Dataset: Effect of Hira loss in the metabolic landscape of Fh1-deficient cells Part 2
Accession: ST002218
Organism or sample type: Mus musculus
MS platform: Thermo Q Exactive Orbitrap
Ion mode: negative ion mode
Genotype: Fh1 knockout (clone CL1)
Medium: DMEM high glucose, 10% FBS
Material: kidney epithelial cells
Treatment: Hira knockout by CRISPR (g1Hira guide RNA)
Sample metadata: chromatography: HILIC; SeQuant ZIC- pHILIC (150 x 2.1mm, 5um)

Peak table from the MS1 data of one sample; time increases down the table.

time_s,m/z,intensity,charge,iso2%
75,852.577,5.1e5,-,-
75,826.562,4.9e5,1,-
75,830.593,3.0e5,1,-
75,671.467,2.1e5,1,-
75,303.200,1.9e5,-,-
75,311.296,1.8e5,-,-
75,669.403,1.7e5,-,-
75,824.547,1.6e5,-,-
75,645.451,1.5e5,-,-
75,687.413,1.4e5,-,-
75,688.493,1.3e5,-,-
75,356.264,1.3e5,-,-
75,880.608,1.2e5,-,-
75,341.270,1.1e5,-,-
75,856.570,1.0e5,-,-
76,868.572,1.1e6,1,-
76,354.248,7.6e5,1,-
76,828.577,5.3e5,1,-
76,806.556,5.2e5,1,-
76,776.546,5.2e5,1,-
76,339.200,5.0e5,1,-
76,778.525,4.3e5,1,26
76,309.280,4.1e5,1,-
76,892.574,3.7e5,1,-
76,433.141,3.4e5,-,-
76,313.079,2.9e5,-,-
76,449.136,2.5e5,-,-
76,800.547,1.9e5,-,-
76,830.555,1.8e5,-,-
76,751.550,1.8e5,-,-
76,314.217,1.8e5,-,-
76,878.593,1.7e5,-,-
76,643.435,1.4e5,-,-
76,355.286,1.3e5,-,-
76,297.280,1.2e5,-,-
77,311.169,1.3e6,1,-
77,265.148,1.1e6,1,-
77,325.185,9.0e5,1,-
77,327.233,8.5e5,-,-
77,804.577,5.7e5,1,-
77,804.541,5.3e5,1,-
77,297.153,5.2e5,-,-
77,329.249,4.7e5,1,-
77,275.170,4.2e5,-,-
77,305.249,4.0e5,-,-
77,814.526,3.7e5,1,-
77,303.233,3.7e5,-,-
77,872.603,3.5e5,1,-
77,788.509,3.0e5,-,-
77,806.592,2.8e5,1,-
77,415.344,2.4e5,-,-
77,721.503,2.2e5,-,-
77,326.234,1.6e5,-,-
77,874.619,1.5e5,-,-
77,333.280,1.1e5,-,-
77,577.357,1.1e5,-,-
77,672.422,1.0e5,-,-
79,250.145,9.4e5,1,-
79,269.249,9.3e5,1,-
79,832.572,5.1e5,1,30
79,299.260,3.9e5,-,-
79,714.509,3.1e5,-,-
79,307.265,2.7e5,-,-
79,342.248,2.4e5,-,-
79,342.229,2.3e5,-,-
79,313.105,1.9e5,-,-
79,838.525,1.8e5,1,-
79,322.185,1.6e5,-,-
79,509.289,1.6e5,-,-
79,865.545,1.4e5,-,-
79,329.270,1.3e5,-,-
79,344.245,1.3e5,-,-
79,698.514,1.0e5,-,-
80,277.145,1.3e6,1,-
80,763.562,1.0e6,1,13
80,269.132,9.4e5,1,-
80,241.218,9.0e5,1,-
80,778.562,6.6e5,1,15
80,389.328,5.4e5,1,-
80,279.233,5.3e5,1,-
80,297.244,4.6e5,1,-
80,761.547,3.9e5,1,-
80,271.228,3.7e5,-,-
80,269.213,3.4e5,-,-
80,267.233,2.6e5,-,-
80,853.581,2.5e5,-,-
80,213.186,2.4e5,-,-
80,402.135,2.4e5,-,-
80,762.496,2.2e5,-,-
80,379.156,1.9e5,-,-
80,238.072,1.7e5,-,-
80,358.243,1.5e5,-,-
80,331.265,1.4e5,-,-
80,869.535,1.3e5,-,-
80,373.046,1.2e5,-,-
80,696.499,1.2e5,-,-
80,832.609,1.2e5,-,-
80,307.156,1.2e5,-,-
81,404.151,1.3e6,1,-
81,309.171,8.7e5,1,-
81,349.145,5.6e5,1,-
81,258.153,5.4e5,-,-
81,221.155,4.8e5,-,-
81,357.150,4.7e5,-,-
81,236.106,3.9e5,-,-
81,239.129,3.7e5,-,-
81,735.531,2.8e5,1,-
81,209.086,2.5e5,-,-
81,795.553,2.2e5,-,-
81,291.161,2.1e5,-,-
81,315.255,2.0e5,-,-
81,279.160,2.0e5,-,-
81,420.146,2.0e5,-,-
81,665.384,1.9e5,-,-
81,231.175,1.8e5,-,-
81,363.161,1.7e5,-,-
81,225.186,1.7e5,-,-
81,303.145,1.6e5,-,-
81,492.347,1.5e5,-,-
81,301.217,1.4e5,-,-
81,823.582,1.4e5,-,-
81,528.310,1.2e5,-,-
81,425.219,1.1e5,-,-
81,267.160,1.1e5,-,-
81,291.197,9.9e4,-,-
81,555.274,9.7e4,-,-
82,315.291,1.1e6,-,-
82,239.060,7.7e5,-,-
82,248.080,7.5e5,2,-
82,269.140,6.4e5,-,-
82,522.284,4.4e5,1,-
82,409.224,3.8e5,-,-
82,296.132,2.9e5,-,-
82,295.134,2.6e5,-,-
82,427.235,2.5e5,-,-
82,313.239,2.3e5,-,-
82,689.428,2.1e5,-,-
82,242.122,2.1e5,-,-
82,98.814,1.9e5,-,-
82,640.390,1.9e5,-,-
82,359.166,1.8e5,-,-
82,374.140,1.7e5,-,-
82,195.070,1.6e5,-,-
82,195.139,1.4e5,-,-
82,183.139,1.1e5,-,-
82,417.360,1.0e5,-,-
84,343.171,1.2e6,1,-
84,621.306,8.4e5,1,17
84,597.306,7.9e5,1,-
84,599.322,7.9e5,1,-
84,341.307,7.3e5,1,-
84,411.240,7.1e5,1,-
84,135.066,6.6e5,-,-
84,619.289,4.9e5,1,-
84,102.064,4.6e5,-,-
84,241.145,2.8e5,-,-
84,223.028,2.7e5,-,-
84,409.237,2.5e5,-,-
84,209.155,2.5e5,-,-
84,524.300,2.4e5,-,-
84,467.279,2.2e5,-,-
84,568.363,2.1e5,-,-
84,241.072,2.0e5,-,-
84,247.170,1.9e5,-,-
84,298.072,1.8e5,-,-
84,230.122,1.8e5,-,-
84,299.027,1.7e5,-,-
84,325.166,1.6e5,-,-
84,207.087,1.4e5,-,-
84,595.290,1.4e5,-,-
84,273.134,1.2e5,-,-
84,197.155,9.7e4,-,-
85,253.145,1.0e6,1,-
85,524.279,8.8e5,1,-
85,584.359,8.8e5,1,-
85,216.106,7.9e5,-,-
85,478.295,7.0e5,1,-
85,464.315,6.6e5,-,-
85,433.217,6.5e5,1,-
85,480.310,3.9e5,1,-
85,211.134,3.6e5,-,-
85,540.331,3.1e5,-,-
85,526.295,2.7e5,-,-
85,261.135,2.3e5,-,-
85,429.080,2.1e5,-,-
85,235.134,2.0e5,-,-
85,372.161,1.9e5,-,-
85,213.150,1.9e5,-,-
85,343.322,1.9e5,-,-
85,351.218,1.7e5,-,-
85,593.274,1.5e5,-,-
85,569.274,1.4e5,-,-
85,405.192,1.4e5,-,-
85,606.341,1.3e5,-,-
85,265.181,1.3e5,-,-
85,225.150,1.3e5,-,-
85,494.253,1.2e5,-,-
85,255.124,1.2e5,-,-
85,359.281,1.1e5,-,-
86,436.284,1.2e6,1,-
86,432.224,5.0e5,-,-
86,498.290,3.2e5,-,-
86,502.296,2.5e5,-,-
86,604.327,2.4e5,1,-
86,571.290,2.4e5,-,-
86,224.057,2.3e5,-,-
86,223.134,2.3e5,-,-
86,207.139,2.1e5,-,-
86,477.168,2.0e5,-,-
86,475.170,1.9e5,-,-
86,300.088,1.6e5,-,-
86,610.374,1.5e5,-,-
86,476.279,1.4e5,-,-
86,598.287,1.4e5,-,-
86,367.177,1.2e5,-,-
86,270.117,1.2e5,-,-
86,628.327,1.1e5,-,-
86,215.039,1.1e5,-,-
86,229.145,1.0e5,-,-
87,554.311,8.2e5,1,-
87,462.300,4.6e5,1,-
87,498.263,3.8e5,1,-
87,450.263,3.2e5,1,-
87,373.143,2.9e5,-,-
87,316.294,2.4e5,-,-
87,375.159,2.3e5,-,-
87,435.252,2.1e5,-,-
87,322.166,2.0e5,-,-
87,301.016,1.9e5,-,-
87,199.134,1.8e5,-,-
87,580.326,1.7e5,-,-
87,474.235,1.6e5,-,-
87,319.026,1.5e5,-,-
87,466.331,1.5e5,-,-
87,307.167,1.3e5,-,-
87,313.275,1.3e5,-,-
87,215.129,1.1e5,-,-
87,282.077,1.1e5,-,-
87,219.164,1.1e5,-,-
89,438.300,6.5e5,1,-
89,202.091,5.4e5,-,-
89,542.347,4.1e5,1,-
89,633.377,3.0e5,1,-
89,452.279,2.8e5,-,-
89,167.038,2.4e5,-,-
89,369.192,1.7e5,-,-
89,329.161,1.6e5,-,-
89,173.118,1.6e5,-,-
89,465.319,1.6e5,-,-
89,353.234,1.4e5,-,-
89,474.263,1.4e5,-,-
89,251.129,1.3e5,-,-
89,407.221,1.2e5,-,-
89,409.344,1.1e5,-,-
90,221.118,8.8e5,-,-
90,243.171,6.7e5,-,-
90,238.109,6.2e5,-,-
90,351.034,3.4e5,-,-
90,381.204,3.0e5,-,-
90,353.161,2.9e5,-,-
90,211.098,2.7e5,-,-
90,448.307,2.6e5,-,-
90,355.177,2.5e5,-,-
90,166.040,2.3e5,-,-
90,185.118,1.8e5,-,-
90,386.183,1.8e5,-,-
90,227.129,1.7e5,-,-
90,201.023,1.7e5,-,-
90,198.077,1.6e5,-,-
90,285.207,1.3e5,-,-
90,512.336,1.3e5,-,-
90,282.099,1.2e5,-,-
91,171.103,1.0e6,-,-
91,378.242,4.3e5,-,-
91,381.135,3.4e5,-,-
91,227.093,3.2e5,-,-
91,199.098,3.1e5,-,-
91,225.008,2.5e5,-,-
91,402.177,2.3e5,-,-
91,239.093,1.9e5,-,-
91,191.129,1.9e5,-,-
91,241.109,1.9e5,-,-
91,159.103,1.9e5,-,-
91,225.113,1.8e5,-,-
91,213.113,1.6e5,-,-
91,223.109,1.6e5,-,-
91,267.124,1.5e5,-,-
91,243.124,1.5e5,-,-
91,189.113,1.4e5,-,-
91,257.104,1.4e5,-,-
91,224.093,1.3e5,-,-
91,259.119,1.2e5,-,-
91,227.990,1.1e5,-,-
91,211.061,1.1e5,-,-
91,152.072,9.8e4,-,-
92,188.093,1.2e6,-,-
92,231.135,5.6e5,-,-
92,172.098,5.4e5,-,-
92,217.065,4.2e5,1,-
92,192.067,3.9e5,-,-
92,175.063,3.0e5,-,-
92,258.146,2.8e5,-,-
92,215.093,2.6e5,-,-
92,243.088,2.5e5,-,-
92,344.183,2.4e5,-,-
92,131.071,2.4e5,-,-
92,226.109,2.3e5,-,-
92,176.056,2.3e5,-,-
92,283.119,2.1e5,-,-
92,170.082,2.0e5,-,-
92,231.087,2.0e5,-,-
92,215.140,2.0e5,-,-
92,245.103,1.8e5,-,-
92,187.097,1.7e5,-,-
92,201.113,1.7e5,-,-
92,217.109,1.6e5,-,-
92,155.071,1.5e5,-,-
92,162.040,1.4e5,-,-
92,99.009,1.3e5,-,-
92,197.082,1.2e5,-,-
92,240.124,1.0e5,-,-
94,217.119,5.3e5,-,-
94,310.130,5.3e5,-,-
94,187.109,4.0e5,-,-
94,244.119,3.6e5,-,-
94,156.067,3.3e5,-,-
94,153.072,3.2e5,-,-
94,201.077,3.2e5,-,-
94,306.077,2.9e5,-,-
94,138.086,2.6e5,-,-
94,201.088,2.2e5,-,-
94,439.176,2.1e5,-,-
94,111.009,2.1e5,-,-
94,142.051,2.0e5,-,-
94,158.082,1.9e5,-,-
94,203.092,1.8e5,-,-
94,271.119,1.2e5,-,-
94,154.064,1.1e5,-,-
94,143.035,1.1e5,-,-
94,191.020,1.0e5,-,-
95,176.039,6.2e5,-,-
95,146.082,4.9e5,-,-
95,403.556,4.4e5,-,-
95,394.171,4.2e5,1,-
95,808.120,4.1e5,1,-
95,205.064,3.7e5,-,-
95,409.166,1.6e5,-,-
95,281.059,1.6e5,-,-
95,436.231,1.5e5,-,-
95,244.130,1.3e5,-,-
95,229.072,1.2e5,-,-
96,140.072,8.5e5,-,-
96,85.030,6.2e5,-,-
96,316.081,3.5e5,-,-
96,401.187,3.3e5,-,-
96,456.236,3.0e5,1,-
96,429.192,2.8e5,-,-
96,146.028,2.3e5,-,-
96,329.125,2.1e5,-,-
96,219.102,2.0e5,-,-
96,424.176,1.7e5,-,-
96,248.990,1.7e5,-,-
96,117.056,1.7e5,-,-
96,183.102,1.2e5,-,-
96,318.029,1.0e5,-,-
97,115.040,7.9e5,-,-
97,184.061,5.2e5,-,-
97,144.012,4.0e5,-,-
97,254.080,2.5e5,-,-
97,240.086,2.3e5,-,-
97,298.030,2.0e5,-,-
99,187.007,8.4e5,-,-
99,84.009,7.7e5,-,-
99,100.023,5.5e5,1,-
99,218.112,2.6e5,-,-
99,183.108,2.0e5,-,-
99,183.057,1.5e5,-,-
99,170.102,1.3e5,-,-
99,215.056,1.2e5,-,-
99,100.041,1.2e5,-,-
100,144.067,1.9e5,-,-
100,173.046,1.4e5,-,-
100,196.073,1.2e5,-,-
101,85.030,5.7e5,-,-
101,165.019,3.6e5,-,-
101,300.028,1.9e5,-,-
101,94.993,1.3e5,-,-
101,203.104,1.3e5,-,-
101,564.137,1.2e5,-,-
101,119.035,1.2e5,-,-
102,147.030,3.0e5,-,-
102,192.034,2.9e5,-,-
102,189.077,2.2e5,-,-
102,308.058,2.2e5,-,-
102,242.104,1.8e5,-,-
102,194.049,1.2e5,-,-
102,252.088,9.8e4,-,-
104,87.045,1.3e6,1,-
104,121.030,1.1e6,1,-
104,102.056,4.4e5,-,-
